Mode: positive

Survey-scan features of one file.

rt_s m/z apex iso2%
5 135.945 8.3e0 -
6 156.971 6.1e0 -
7 114.975 1.3e1 -
10 139.978 1.1e1 -
10 113.967 5.7e1 -
10 112.027 3.0e0 -
11 114.075 1.1e1 -
11 158.004 3.0e0 -
11 111.993 4.1e0 -
12 112.971 7.3e0 -
12 149.959 7.1e0 -
12 165.055 2.0e0 -
12 135.952 1.5e1 -
12 146.945 4.1e0 -
13 145.932 2.1e1 -
13 102.092 5.1e0 -
14 126.959 3.0e0 -
15 115.962 5.1e0 -
16 102.087 7.2e0 -
16 143.962 1.8e1 -
16 139.962 6.1e0 -
18 111.023 9.1e0 -
18 100.512 3.0e0 -
18 145.930 1.6e1 -
19 114.069 9.1e0 -
19 114.093 4.1e0 -
20 186.967 2.3e1 -
20 100.931 4.1e0 -
21 118.944 1.6e1 -
22 249.060 3.0e0 -
22 129.046 6.5e0 -
23 113.966 5.3e1 -
23 128.954 3.6e1 -
23 146.938 4.1e0 -
24 100.938 8.9e0 -
24 156.969 4.4e0 -
25 139.969 1.0e1 -
25 139.022 6.1e0 -
25 128.030 4.1e0 -
25 149.949 6.4e0 -
26 111.970 4.1e0 -
26 100.980 2.0e0 -
26 130.969 3.7e1 -
26 117.934 2.0e1 -
26 410.772 2.0e0 -
27 112.957 1.2e1 -
27 107.947 7.1e0 -
28 130.972 4.1e1 -
28 115.978 5.1e0 -
28 165.061 3.0e0 -
29 118.939 1.0e1 -
29 112.971 7.1e0 -
29 193.933 5.1e0 -
29 153.973 3.7e0 -
30 131.929 3.0e0 -
30 143.970 2.1e1 -
31 158.970 7.9e1 -
31 182.956 6.1e0 -
31 145.938 2.4e1 -
33 158.968 6.5e1 -
35 258.892 6.1e0 -
36 130.970 4.3e1 -
36 149.956 8.1e0 -
36 101.963 8.1e0 -
36 114.077 1.1e1 -
37 117.944 2.2e1 -
37 145.934 2.0e1 -
37 111.974 6.9e0 -
37 102.013 2.0e0 -
38 146.944 6.1e0 -
38 118.953 1.1e1 -
38 129.959 3.0e0 -
40 179.067 4.1e0 -
40 126.981 3.0e0 -
42 146.168 3.3e1 -
42 153.037 2.6e1 -
42 711.778 2.1e1 -
42 610.893 1.1e2 -
42 645.866 8.0e1 -
42 451.904 6.8e1 -
42 675.835 5.2e1 -
42 327.903 4.4e1 -
42 115.993 3.6e1 -
43 214.922 9.7e1 -
43 152.042 4.4e1 -
43 771.860 2.0e1 -
43 110.313 1.5e1 -
43 105.007 5.8e1 -
43 899.817 5.3e1 -
43 681.824 3.1e1 -
44 112.971 1.1e2 -
44 498.917 8.2e1 -
44 100.027 7.9e1 -
46 610.729 1.1e2 -
46 546.740 1.1e2 -
47 995.522 6.8e1 -
48 950.526 8.3e1 -
48 1083.460 6.8e1 -
50 468.744 8.8e1 -
51 298.997 6.2e1 -
